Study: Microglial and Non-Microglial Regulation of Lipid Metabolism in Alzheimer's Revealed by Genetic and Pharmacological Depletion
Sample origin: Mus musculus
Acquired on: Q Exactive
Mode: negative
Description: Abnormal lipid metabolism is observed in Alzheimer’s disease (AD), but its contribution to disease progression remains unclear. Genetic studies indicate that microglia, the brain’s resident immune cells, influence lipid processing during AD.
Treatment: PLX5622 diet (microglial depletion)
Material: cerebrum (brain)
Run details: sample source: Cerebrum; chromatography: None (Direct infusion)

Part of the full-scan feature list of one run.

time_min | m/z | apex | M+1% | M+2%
1.32 | 724.483 | 1.3e5 | - | -
1.32 | 748.985 | 1.3e5 | 119 | -
1.32 | 761.993 | 1.2e5 | 49 | -
1.32 | 862.606 | 1.2e5 | - | -
1.32 | 747.977 | 1.1e5 | - | -
1.32 | 814.558 | 1.0e5 | - | -
1.32 | 772.483 | 1.0e5 | 76 | -
1.32 | 833.550 | 9.7e4 | - | -
1.32 | 797.531 | 9.1e4 | - | -
1.32 | 723.494 | 8.8e4 | 38 | -
1.32 | 805.519 | 8.4e4 | - | -
1.32 | 769.500 | 8.1e4 | - | -
1.32 | 886.604 | 7.8e4 | - | -
1.34 | 835.529 | 4.9e6 | 29 | -
1.34 | 887.553 | 5.0e5 | 25 | -
1.34 | 889.624 | 4.8e5 | - | -
1.34 | 882.526 | 2.3e5 | - | -
1.34 | 804.515 | 1.4e5 | - | -
1.34 | 878.495 | 1.4e5 | 55 | 20
1.34 | 833.515 | 1.3e5 | - | -
1.34 | 747.476 | 1.1e5 | - | -
1.34 | 674.482 | 1.1e5 | 24 | -
1.34 | 859.521 | 1.0e5 | - | -
1.34 | 739.001 | 9.0e4 | 80 | -
1.35 | 786.526 | 8.1e5 | - | -
1.35 | 857.515 | 7.6e5 | - | -
1.35 | 848.541 | 4.1e5 | - | -
1.35 | 832.547 | 2.0e5 | - | -
1.35 | 748.484 | 1.8e5 | - | -
1.35 | 749.993 | 1.6e5 | 60 | -
1.35 | 736.483 | 1.6e5 | 70 | -
1.35 | 761.490 | 1.5e5 | - | -
1.35 | 817.577 | 1.1e5 | - | -
1.35 | 773.993 | 9.3e4 | - | -
1.35 | 791.538 | 9.0e4 | - | -
1.35 | 784.547 | 8.9e4 | - | -
1.35 | 723.978 | 8.4e4 | - | -
1.35 | 806.495 | 8.4e4 | - | -
1.35 | 879.604 | 7.5e4 | - | -
1.35 | 821.514 | 7.5e4 | 52 | -
1.40 | 812.541 | 7.6e4 | - | -
1.41 | 863.562 | 1.1e5 | - | -
1.51 | 642.944 | 2.2e6 | - | -
1.51 | 559.951 | 2.2e6 | - | -
1.51 | 609.948 | 2.0e6 | 4 | -
1.51 | 692.940 | 2.0e6 | - | -
1.51 | 659.945 | 1.6e6 | - | -
1.51 | 725.936 | 1.5e6 | - | -
1.51 | 775.933 | 1.4e6 | 16 | -
1.51 | 576.952 | 1.1e6 | 4 | -
1.51 | 625.942 | 1.0e6 | - | -
1.51 | 842.930 | 9.6e5 | 8 | -
1.51 | 558.954 | 8.4e5 | - | -
1.51 | 626.949 | 7.3e5 | - | -
1.51 | 575.946 | 7.1e5 | - | -
1.51 | 691.943 | 6.9e5 | - | -
1.51 | 641.946 | 6.9e5 | - | -
1.51 | 658.948 | 5.8e5 | - | -
1.51 | 610.449 | 5.8e5 | - | -
1.51 | 975.920 | 5.6e5 | - | -
1.51 | 591.950 | 5.4e5 | - | -
1.51 | 643.446 | 5.4e5 | - | -
1.51 | 560.453 | 5.4e5 | - | -
1.51 | 991.915 | 5.0e5 | - | -
1.51 | 660.446 | 5.0e5 | - | -
1.51 | 567.948 | 4.4e5 | - | -
1.51 | 874.929 | 4.2e5 | - | -
1.51 | 584.950 | 4.0e5 | - | -
1.51 | 676.441 | 4.0e5 | 114 | -
1.51 | 624.953 | 3.9e5 | - | -
1.51 | 667.942 | 3.8e5 | - | -
1.51 | 634.946 | 3.4e5 | - | -
1.51 | 959.420 | 3.1e5 | - | -
1.51 | 809.430 | 3.1e5 | 66 | -
1.51 | 826.936 | 3.1e5 | 15 | -
1.51 | 909.424 | 3.1e5 | 73 | -
1.51 | 650.941 | 2.9e5 | - | -
1.51 | 942.420 | 2.7e5 | 76 | -
1.51 | 990.922 | 2.6e5 | - | -
1.51 | 976.421 | 2.6e5 | - | -
1.51 | 566.952 | 2.6e5 | - | -
1.51 | 750.934 | 2.5e5 | 16 | -
1.51 | 992.417 | 2.3e5 | 56 | -
1.51 | 613.952 | 2.2e5 | - | -
1.51 | 759.435 | 2.1e5 | - | -
1.51 | 692.445 | 2.1e5 | - | -
1.51 | 630.955 | 2.0e5 | - | -
1.51 | 817.932 | 2.0e5 | - | -
1.51 | 576.447 | 2.0e5 | - | -
1.51 | 709.437 | 1.9e5 | - | -
1.51 | 742.442 | 1.9e5 | - | -
1.51 | 850.927 | 1.9e5 | - | -
1.51 | 595.914 | 1.9e5 | - | -
1.51 | 883.924 | 1.8e5 | - | -
1.51 | 656.941 | 1.7e5 | - | -
1.51 | 842.430 | 1.7e5 | - | -
1.51 | 574.956 | 1.6e5 | - | -
1.51 | 911.889 | 1.6e5 | - | -
1.51 | 825.434 | 1.6e5 | - | -
1.51 | 807.931 | 1.6e5 | - | -
1.51 | 944.884 | 1.6e5 | - | -
1.51 | 900.924 | 1.5e5 | - | -
1.51 | 734.939 | 1.5e5 | - | -
1.51 | 578.913 | 1.5e5 | - | -
1.51 | 645.910 | 1.5e5 | - | -
1.51 | 894.888 | 1.4e5 | 38 | -
1.51 | 735.476 | 1.2e5 | - | -
1.51 | 783.930 | 1.2e5 | 77 | -
1.51 | 940.923 | 1.2e5 | - | -
1.51 | 576.456 | 1.2e5 | - | -
1.51 | 844.891 | 1.2e5 | - | -
1.51 | 566.968 | 1.2e5 | - | -
1.51 | 551.954 | 1.2e5 | - | -
1.51 | 585.451 | 1.1e5 | - | -
1.51 | 694.910 | 1.1e5 | - | -
1.51 | 958.423 | 1.0e5 | - | -
1.51 | 727.444 | 9.8e4 | - | -
1.51 | 622.956 | 9.6e4 | - | -
1.51 | 921.848 | 9.5e4 | - | -
1.51 | 866.923 | 9.2e4 | - | -
1.51 | 983.917 | 9.2e4 | - | -
1.51 | 877.894 | 9.1e4 | - | -
1.51 | 860.894 | 9.0e4 | - | -
1.51 | 812.539 | 8.7e4 | - | -
1.51 | 838.937 | 8.4e4 | - | -
1.51 | 685.445 | 8.1e4 | - | -
1.51 | 768.437 | 7.5e4 | - | -
1.52 | 710.443 | 3.7e5 | - | -
1.52 | 775.437 | 1.2e5 | - | -
1.52 | 688.947 | 1.1e5 | - | -
1.52 | 695.907 | 1.1e5 | - | -
1.52 | 806.931 | 9.6e4 | - | -
1.53 | 678.906 | 2.0e5 | - | -
1.53 | 661.905 | 1.2e5 | - | -
1.53 | 606.887 | 1.1e5 | - | -
1.53 | 745.904 | 9.1e4 | - | -
1.53 | 562.918 | 8.1e4 | - | -
1.61 | 825.930 | 1.1e6 | - | -
1.61 | 875.927 | 9.2e5 | - | -
1.61 | 958.919 | 7.5e5 | - | -
1.61 | 925.923 | 7.4e5 | 34 | -
1.61 | 759.938 | 7.2e5 | - | -
1.61 | 693.443 | 4.7e5 | - | -
1.61 | 580.962 | 4.6e5 | - | -
1.61 | 841.930 | 4.4e5 | - | -
1.61 | 942.924 | 4.3e5 | - | -
1.61 | 876.428 | 3.6e5 | - | -
1.61 | 826.432 | 3.5e5 | - | -
1.61 | 856.928 | 2.9e5 | - | -
1.61 | 843.432 | 2.8e5 | - | -
1.61 | 859.427 | 2.8e5 | - | -
1.61 | 674.942 | 2.5e5 | - | -
1.61 | 717.939 | 2.4e5 | - | -
1.61 | 600.944 | 1.8e5 | - | -
1.61 | 778.900 | 1.8e5 | - | -
1.61 | 761.899 | 1.7e5 | - | -
1.61 | 892.427 | 1.7e5 | - | -
1.61 | 994.882 | 1.5e5 | - | -
1.61 | 944.885 | 1.5e5 | 63 | -
1.61 | 961.886 | 1.5e5 | - | -
1.61 | 711.902 | 1.3e5 | - | -
1.61 | 693.944 | 1.1e5 | - | -
1.61 | 922.919 | 1.0e5 | - | -
1.61 | 763.943 | 9.1e4 | - | -
1.61 | 858.430 | 9.0e4 | - | -
1.61 | 934.941 | 8.6e4 | - | -
1.61 | 813.940 | 7.7e4 | - | -
1.61 | 742.938 | 1.4e6 | 8 | -
1.61 | 908.923 | 7.1e5 | - | -
1.61 | 741.941 | 5.1e5 | - | -
1.61 | 590.950 | 4.7e5 | - | -
1.61 | 617.945 | 4.0e5 | - | -
1.61 | 726.438 | 3.9e5 | 85 | -
1.61 | 680.955 | 2.7e5 | - | -
1.61 | 957.922 | 2.5e5 | - | -
1.61 | 767.936 | 2.2e5 | - | -
1.61 | 893.429 | 2.2e5 | - | -
1.61 | 956.921 | 2.2e5 | - | -
1.61 | 628.909 | 1.8e5 | - | -
1.61 | 861.892 | 1.5e5 | 53 | -
1.61 | 783.930 | 1.4e5 | - | -
1.61 | 840.933 | 1.3e5 | - | -
1.61 | 625.953 | 1.1e5 | - | -
1.61 | 818.839 | 1.1e5 | - | -
1.61 | 988.842 | 1.1e5 | - | -
1.61 | 910.430 | 1.0e5 | - | -
1.61 | 568.450 | 9.7e4 | - | -
1.61 | 672.879 | 9.2e4 | - | -
1.61 | 888.934 | 9.2e4 | - | -
1.61 | 977.883 | 9.0e4 | - | -
1.61 | 727.906 | 8.7e4 | - | -
1.61 | 794.894 | 8.3e4 | - | -
1.61 | 851.430 | 8.1e4 | - | -
1.61 | 954.926 | 8.0e4 | - | -
1.61 | 768.955 | 8.0e4 | - | -
1.61 | 795.901 | 8.0e4 | - | -
1.61 | 880.941 | 7.8e4 | - | -
1.63 | 675.939 | 1.2e6 | - | -
1.63 | 709.942 | 1.0e6 | 9 | -
1.63 | 808.929 | 8.2e5 | 71 | -
1.63 | 608.951 | 7.1e5 | - | -
1.63 | 758.933 | 6.9e5 | - | -
1.63 | 992.921 | 5.3e5 | - | -
1.63 | 593.449 | 5.1e5 | - | -
1.63 | 776.435 | 4.2e5 | - | -
1.63 | 793.436 | 3.9e5 | - | -
1.63 | 824.934 | 3.6e5 | - | -
1.63 | 708.936 | 3.5e5 | - | -
1.63 | 924.925 | 3.5e5 | - | -
1.63 | 974.919 | 3.5e5 | - | -
1.63 | 724.940 | 3.5e5 | - | -
1.63 | 686.856 | 3.5e5 | - | -
1.63 | 575.955 | 3.3e5 | - | -
1.63 | 859.931 | 3.2e5 | 32 | -
1.63 | 926.425 | 3.0e5 | - | -
1.63 | 760.440 | 2.4e5 | - | -
1.63 | 907.925 | 2.2e5 | - | -
1.63 | 559.455 | 2.2e5 | - | -
1.63 | 975.421 | 1.6e5 | - | -
1.63 | 792.439 | 1.6e5 | - | -
1.63 | 933.921 | 1.5e5 | - | -
1.63 | 601.951 | 1.4e5 | - | -
1.63 | 593.951 | 1.3e5 | - | -
1.63 | 936.936 | 1.2e5 | - | -
1.63 | 950.921 | 1.0e5 | - | -
1.63 | 827.900 | 1.0e5 | - | -
1.63 | 868.949 | 1.0e5 | - | -
1.63 | 791.539 | 9.7e4 | - | -
1.63 | 960.887 | 8.8e4 | - | -
1.63 | 954.840 | 7.8e4 | - | -
1.63 | 701.440 | 7.7e4 | - | -
1.64 | 690.943 | 5.5e5 | - | -
1.64 | 577.454 | 2.6e5 | - | -
1.64 | 684.943 | 2.0e5 | - | -
1.64 | 833.928 | 1.5e5 | - | -
1.64 | 658.938 | 1.4e5 | - | -
1.64 | 828.897 | 1.4e5 | - | -
1.64 | 925.427 | 1.3e5 | - | -
1.64 | 592.451 | 1.2e5 | - | -
1.64 | 893.930 | 9.4e4 | - | -
1.64 | 618.447 | 9.1e4 | - | -
1.64 | 569.243 | 8.9e4 | - | -
1.64 | 793.937 | 8.4e4 | - | -
1.64 | 976.925 | 8.1e4 | - | -
1.64 | 588.954 | 7.6e4 | - | -
1.64 | 651.947 | 7.5e4 | - | -
1.67 | 613.269 | 8.3e4 | - | -
1.67 | 703.473 | 2.7e5 | - | -
1.67 | 796.938 | 8.5e4 | - | -
1.67 | 910.891 | 8.4e4 | - | -
1.67 | 866.923 | 8.3e4 | - | -
1.69 | 860.433 | 1.4e5 | - | -
1.72 | 627.450 | 1.8e5 | - | -
1.72 | 718.441 | 8.0e4 | - | -
1.72 | 706.938 | 7.6e4 | - | -
1.73 | 986.836 | 5.7e6 | 17 | -
1.73 | 952.834 | 4.1e6 | 17 | -
1.73 | 886.843 | 3.0e6 | 15 | -
1.73 | 592.947 | 2.1e6 | - | -
1.73 | 852.841 | 1.7e6 | 14 | -
1.73 | 786.849 | 1.7e6 | 13 | -
1.73 | 792.934 | 1.1e6 | - | -
1.73 | 918.832 | 7.5e5 | 15 | -
1.73 | 858.926 | 7.2e5 | - | -
1.73 | 892.928 | 6.8e5 | - | -
1.73 | 820.851 | 6.4e5 | 14 | -
1.73 | 920.845 | 6.1e5 | - | -
1.73 | 791.938 | 5.1e5 | - | -
1.73 | 941.919 | 4.8e5 | - | -
1.73 | 720.858 | 4.2e5 | 14 | -
1.73 | 743.439 | 4.1e5 | - | -
1.73 | 752.847 | 3.9e5 | - | -
1.73 | 891.924 | 3.8e5 | - | -
1.73 | 790.937 | 3.6e5 | - | -
1.73 | 774.936 | 3.1e5 | - | -
1.73 | 890.930 | 3.0e5 | - | -
1.73 | 959.421 | 2.4e5 | 63 | -
1.73 | 626.444 | 2.4e5 | - | -
1.73 | 756.935 | 2.2e5 | 51 | -
1.73 | 700.938 | 2.1e5 | 25 | -
1.73 | 659.450 | 2.1e5 | - | -
1.73 | 857.929 | 2.0e5 | - | -
1.73 | 640.946 | 1.8e5 | - | -
1.73 | 609.453 | 1.8e5 | - | -
1.73 | 728.903 | 1.7e5 | - | -
1.73 | 780.948 | 1.7e5 | - | -
1.73 | 800.931 | 1.7e5 | - | -
1.73 | 740.941 | 1.6e5 | - | -
1.73 | 984.824 | 1.6e5 | - | -
1.73 | 563.956 | 1.5e5 | - | -
1.73 | 811.896 | 1.5e5 | - | -
1.73 | 911.889 | 1.5e5 | - | -
1.73 | 675.443 | 1.4e5 | - | -
1.73 | 642.448 | 1.4e5 | - | -
1.73 | 663.950 | 1.4e5 | - | -
1.73 | 876.931 | 1.3e5 | - | -
1.73 | 928.890 | 1.3e5 | - | -
1.73 | 933.921 | 1.1e5 | - | -
1.73 | 725.441 | 1.1e5 | - | -
1.73 | 968.942 | 1.1e5 | - | -
1.73 | 577.262 | 1.1e5 | - | -
1.73 | 875.431 | 1.0e5 | - | -
1.73 | 713.946 | 1.0e5 | - | -
1.73 | 788.941 | 1.0e5 | - | -
1.73 | 643.948 | 1.0e5 | - | -
1.73 | 878.893 | 1.0e5 | - | -
1.73 | 870.945 | 9.9e4 | - | -
1.73 | 704.477 | 9.9e4 | - | -
1.73 | 867.930 | 9.9e4 | - | -
1.73 | 760.945 | 9.8e4 | - | -
1.73 | 970.938 | 9.8e4 | - | -
1.73 | 635.448 | 9.7e4 | - | -
1.73 | 958.768 | 9.7e4 | - | -
1.73 | 730.948 | 9.4e4 | - | -
1.73 | 668.444 | 9.3e4 | - | -
1.73 | 906.925 | 9.1e4 | - | -
1.73 | 597.958 | 9.0e4 | - | -
1.73 | 683.936 | 9.0e4 | - | -
1.73 | 908.427 | 8.7e4 | - | -
1.73 | 960.933 | 8.6e4 | - | -
1.73 | 917.925 | 8.3e4 | - | -
1.73 | 927.889 | 8.1e4 | - | -
1.73 | 685.462 | 8.1e4 | - | -
1.73 | 646.951 | 7.9e4 | - | -
1.73 | 836.942 | 7.8e4 | - | -
1.73 | 746.942 | 7.7e4 | - | -
1.73 | 621.287 | 7.7e4 | - | -
1.73 | 660.950 | 7.7e4 | - | -
1.74 | 733.934 | 1.2e5 | - | -
1.74 | 694.911 | 8.1e4 | - | -
1.74 | 644.913 | 7.7e4 | - | -
1.78 | 708.943 | 6.2e5 | - | -
1.78 | 565.437 | 4.6e5 | 38 | -
1.78 | 709.443 | 1.7e5 | - | -
1.78 | 774.543 | 1.2e5 | - | -
1.78 | 791.540 | 1.1e5 | - | -
1.78 | 746.512 | 1.0e5 | - | -
1.78 | 719.469 | 8.8e4 | - | -
1.78 | 812.542 | 8.0e4 | - | -
1.78 | 780.517 | 7.9e4 | - | -
1.78 | 750.544 | 7.8e4 | - | -
1.81 | 625.953 | 9.6e4 | - | -
1.81 | 567.435 | 1.2e5 | - | -
1.81 | 621.287 | 7.5e4 | - | -
2.19 | 893.429 | 1.1e5 | - | -
2.40 | 790.534 | 2.1e5 | - | -
2.40 | 766.537 | 1.6e5 | 44 | -
2.40 | 982.840 | 1.3e5 | - | -
2.40 | 887.476 | 1.3e5 | 58 | -
2.40 | 757.383 | 1.0e5 | - | -
2.40 | 746.511 | 1.0e5 | - | -
2.40 | 762.505 | 8.9e4 | - | -
2.40 | 750.542 | 7.6e4 | 43 | -
2.44 | 958.919 | 3.4e5 | - | -
2.44 | 992.921 | 2.7e5 | - | -
2.44 | 926.425 | 1.3e5 | - | -
2.44 | 710.444 | 1.1e5 | - | -
2.44 | 859.426 | 1.1e5 | - | -
2.44 | 750.542 | 9.1e4 | - | -
2.44 | 767.936 | 9.0e4 | - | -
2.44 | 900.923 | 8.3e4 | - | -
2.44 | 663.949 | 8.1e4 | - | -
2.44 | 943.425 | 7.8e4 | - | -
2.45 | 659.945 | 4.6e5 | - | -
2.45 | 743.439 | 1.4e5 | - | -
2.45 | 726.437 | 1.3e5 | - | -
2.45 | 584.950 | 1.3e5 | - | -
2.45 | 617.945 | 1.2e5 | - | -
2.45 | 824.933 | 1.1e5 | - | -
2.45 | 976.421 | 8.6e4 | - | -
2.45 | 817.932 | 8.3e4 | - | -
2.45 | 750.934 | 8.0e4 | - | -
2.45 | 891.640 | 7.8e4 | - | -
2.51 | 841.930 | 1.2e5 | - | -
2.51 | 749.994 | 7.7e4 | - | -
2.57 | 891.923 | 1.5e5 | - | -
2.57 | 893.428 | 8.2e4 | - | -
2.57 | 809.430 | 7.7e4 | - | -
2.58 | 676.441 | 1.1e5 | - | -
2.59 | 842.931 | 3.3e5 | - | -
2.59 | 791.936 | 1.2e5 | - | -
2.59 | 717.939 | 1.1e5 | - | -
2.59 | 976.421 | 1.1e5 | - | -
2.59 | 909.423 | 1.0e5 | - | -
2.59 | 874.929 | 9.7e4 | - | -
2.59 | 907.925 | 8.2e4 | - | -
2.59 | 857.929 | 7.9e4 | - | -
2.67 | 580.961 | 8.2e4 | - | -
2.84 | 565.437 | 3.7e5 | 38 | -
2.84 | 749.477 | 9.6e4 | - | -
2.84 | 585.311 | 8.2e4 | - | -
2.91 | 790.534 | 2.4e5 | - | -
2.91 | 567.434 | 1.2e5 | - | -
2.91 | 726.542 | 7.5e4 | - | -
2.91 | 762.505 | 1.1e5 | - | -
3.69 | 738.499 | 1.2e5 | - | -
3.77 | 709.438 | 1.1e5 | - | -
3.86 | 834.526 | 1.2e7 | 54 | 15
3.86 | 678.432 | 9.3e6 | 37 | 9
3.86 | 885.546 | 4.5e6 | 48 | 15
